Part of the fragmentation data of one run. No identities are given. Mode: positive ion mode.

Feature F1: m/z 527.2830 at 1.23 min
# mz  Abund %
102.052  18
110.070  29
123.056  24
136.077  19
182.116  18
201.054  20
212.034  18
229.153  22
270.114  18
298.112  21
323.090  76
324.103  26
395.175  19
407.942  20
422.158  51
423.161  41
439.185  100
440.183  18

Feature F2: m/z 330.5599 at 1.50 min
# mz  Abund %
107.049  9
144.045  13
162.054  100
163.054  21
184.007  13
199.999  18
202.018  22
208.057  23
218.009  14
220.028  27
236.022  24
238.038  19
246.004  40
254.033  17
264.017  38
282.026  45
291.008  12
300.036  10

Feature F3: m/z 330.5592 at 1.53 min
# mz  Abund %
116.051  8
144.044  7
162.055  100
163.056  10
184.006  7
202.017  15
206.011  7
208.059  17
218.012  11
220.026  12
224.023  7
238.038  11
246.007  17
254.032  10
256.050  8
264.016  30
282.027  33
283.030  6

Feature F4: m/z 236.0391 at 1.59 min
# mz  Abund %
116.049  20
134.061  17
144.044  43
146.059  17
162.055  100
163.057  11
172.008  11
174.023  9
184.005  13
190.021  9
192.035  8
200.000  12
202.016  23
206.009  16
210.042  14
218.012  15
220.027  24
224.023  12

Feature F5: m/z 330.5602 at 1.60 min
# mz  Abund %
134.059  5
144.044  9
162.055  100
163.058  9
190.049  5
202.017  14
206.012  8
210.042  5
218.012  5
220.026  13
224.022  7
236.022  7
238.038  10
246.006  17
254.033  6
256.049  7
264.017  23
282.028  26

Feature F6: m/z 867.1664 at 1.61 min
# mz  Abund %
246.006  2
264.017  4
282.027  6
453.060  100
454.064  21
455.064  4
471.070  24
472.074  7

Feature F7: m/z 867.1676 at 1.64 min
# mz  Abund %
264.018  4
282.027  6
453.060  100
454.062  18
455.064  5
471.070  24
472.073  8

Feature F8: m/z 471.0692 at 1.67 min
# mz  Abund %
162.055  70
188.073  46
221.986  39
230.040  41
237.981  46
248.971  43
262.013  93
264.016  42
265.971  36
267.166  39
282.026  48
351.038  52
379.034  60
395.031  45
397.045  100
398.048  45
423.024  44
469.027  44

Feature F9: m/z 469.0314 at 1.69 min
# mz  Abund %
188.069  22
219.967  18
230.040  16
246.007  13
260.049  16
262.013  100
264.017  17
265.972  23
282.028  19
351.044  14
353.053  15
379.032  41
381.053  21
395.039  16
397.045  55
398.046  17
399.064  15
423.023  22

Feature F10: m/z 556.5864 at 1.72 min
# mz  Abund %
110.070  16
162.054  100
187.137  14
190.049  25
197.128  15
208.062  26
215.133  15
230.036  22
246.005  25
252.017  26
264.017  26
273.023  64
282.030  31
359.036  16
462.241  22
491.008  14
509.019  16
510.016  15

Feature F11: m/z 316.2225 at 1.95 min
# mz  Abund %
110.073  18
111.053  19
116.068  23
120.078  15
132.046  13
134.063  13
162.054  22
171.147  27
173.128  42
176.072  21
178.130  22
231.077  38
232.102  13
233.137  19
259.118  40
277.127  100
284.114  27
302.125  52

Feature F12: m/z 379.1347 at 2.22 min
# mz  Abund %
120.081  12
129.104  12
130.069  10
136.077  9
155.115  11
204.084  10
216.087  100
217.090  27
218.101  11
226.072  11
230.103  12
234.120  9
240.090  33
246.098  29
247.102  13
286.092  40
287.096  9
331.212  9

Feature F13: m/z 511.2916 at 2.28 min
# mz  Abund %
112.085  24
112.111  41
129.136  28
174.096  20
264.071  25
271.097  28
282.164  23
285.079  22
338.136  23
353.875  21
365.141  34
366.136  25
437.211  47
439.221  22
467.252  21
494.267  67
495.263  27
511.298  100

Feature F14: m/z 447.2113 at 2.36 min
# mz  Abund %
81.037  6
117.034  9
129.101  11
138.054  7
145.027  37
146.035  7
149.057  9
157.060  6
171.072  7
173.130  10
175.040  20
177.054  100
178.061  14
192.086  6
196.066  6
311.083  6
350.104  10
445.212  8

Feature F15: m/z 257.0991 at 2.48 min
# mz  Abund %
81.963  15
107.087  25
120.083  20
128.047  38
129.028  14
130.067  18
143.028  14
146.059  100
184.004  27
184.935  14
192.062  17
202.018  28
210.053  26
220.026  43
220.170  21
238.037  33
238.178  20
248.022  34

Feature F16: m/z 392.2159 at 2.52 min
# mz  Abund %
86.099  22
110.071  36
116.070  46
120.079  62
129.103  58
132.098  22
136.075  100
146.061  28
165.036  19
165.070  20
167.081  23
172.082  21
215.139  19
228.131  22
234.111  28
248.020  19
266.036  28
277.155  22

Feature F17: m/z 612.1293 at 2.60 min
# mz  Abund %
146.059  10
213.126  8
215.143  6
230.011  40
231.019  8
248.021  60
249.026  8
266.032  100
267.038  8
284.045  6
309.132  6
342.164  7
378.168  6
421.069  82
421.127  6
421.223  6
422.073  35
439.079  15

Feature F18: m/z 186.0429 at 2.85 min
# mz  Abund %
82.983  8
90.990  9
91.056  16
93.069  18
95.051  9
103.055  42
107.049  100
115.929  9
121.065  84
129.005  9
132.996  13
156.994  19
159.011  10
174.980  13
175.008  13
177.019  16
181.994  13
183.032  8

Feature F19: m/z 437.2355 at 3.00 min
# mz  Abund %
86.097  6
110.068  7
120.080  11
135.114  4
190.089  4
213.122  8
217.085  5
251.099  4
265.102  5
273.129  4
277.095  5
281.093  5
287.116  6
303.152  5
305.125  4
321.128  6
434.281  5
437.235  100

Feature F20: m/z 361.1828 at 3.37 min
# mz  Abund %
110.073  4
119.083  4
120.080  5
123.080  5
130.068  7
131.085  8
133.104  9
137.061  9
149.098  5
154.066  5
193.095  5
199.178  6
201.117  4
211.143  6
238.107  5
289.161  100
290.167  13
361.183  49

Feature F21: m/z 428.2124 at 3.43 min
# mz  Abund %
110.072  54
116.068  34
120.081  100
130.064  44
167.070  24
167.106  24
173.128  37
208.108  39
217.131  72
226.119  27
232.110  26
233.134  23
254.111  37
258.065  25
273.121  58
274.121  33
313.068  27
409.227  34

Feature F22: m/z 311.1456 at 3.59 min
# mz  Abund %
107.049  100
107.071  16
109.100  14
120.078  20
138.088  15
145.099  18
161.059  16
166.071  15
177.086  15
179.033  11
189.054  12
200.111  13
228.045  15
233.163  16
249.143  13
263.083  16
291.216  12
311.147  17

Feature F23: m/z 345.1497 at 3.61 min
# mz  Abund %
93.071  10
95.060  7
120.085  7
130.063  7
136.079  9
166.086  7
173.132  12
174.097  10
190.097  6
215.085  11
215.126  12
263.075  8
273.130  100
274.132  15
279.059  7
287.144  8
309.080  7
345.150  87

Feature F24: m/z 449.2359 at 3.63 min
# mz  Abund %
86.098  9
120.080  14
145.103  8
159.091  12
159.122  8
170.055  7
180.101  17
181.091  7
201.099  8
220.090  7
241.113  8
285.091  7
303.170  10
353.101  7
377.215  100
378.219  22
379.215  8
449.236  53

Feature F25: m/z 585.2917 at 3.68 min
# mz  Abund %
108.043  5
116.071  5
120.081  10
122.060  11
126.054  6
138.054  15
166.050  100
167.053  9
170.118  4
181.094  3
233.165  3
251.139  7
263.139  3
277.151  4
295.164  20
296.166  4
541.266  9
585.291  22

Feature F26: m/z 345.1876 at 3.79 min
# mz  Abund %
215.124  3
273.166  100
274.170  10
275.172  2
345.187  60

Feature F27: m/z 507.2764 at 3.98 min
# mz  Abund %
86.097  12
111.042  7
120.079  11
129.103  7
154.084  5
158.082  6
202.105  10
204.083  7
251.134  6
258.128  6
267.171  6
313.149  6
366.176  5
435.256  81
436.256  18
437.255  6
449.275  7
507.278  100

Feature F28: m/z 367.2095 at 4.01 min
# mz  Abund %
117.070  28
121.101  23
130.065  17
131.068  19
131.084  22
149.098  23
155.095  13
159.087  21
161.059  16
162.053  18
193.013  17
199.098  16
209.128  17
233.165  17
261.123  15
361.113  14
365.254  18
367.208  100

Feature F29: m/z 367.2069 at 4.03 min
# mz  Abund %
95.084  33
98.097  21
107.086  23
126.094  26
130.062  26
146.097  25
151.069  24
157.103  26
158.105  24
159.115  21
161.099  22
162.056  25
162.091  21
223.060  23
287.166  20
302.158  22
365.192  39
367.210  100

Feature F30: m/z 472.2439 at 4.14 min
# mz  Abund %
168.064  7
180.101  100
181.106  12
211.065  13
229.074  20
245.071  6
247.085  31
253.105  6
303.171  15
333.177  18
347.157  18
351.183  35
352.185  7
369.193  38
370.196  11
387.204  11
433.154  15
451.167  13

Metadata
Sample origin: Mus musculus
Acquired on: maXis
Run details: material: feces; method: C18 reverse phase, positive ESI LC-MS/MS; time: day after treatment: d17; treatment stage: Post-treatment; treatment: drinking water only (control)
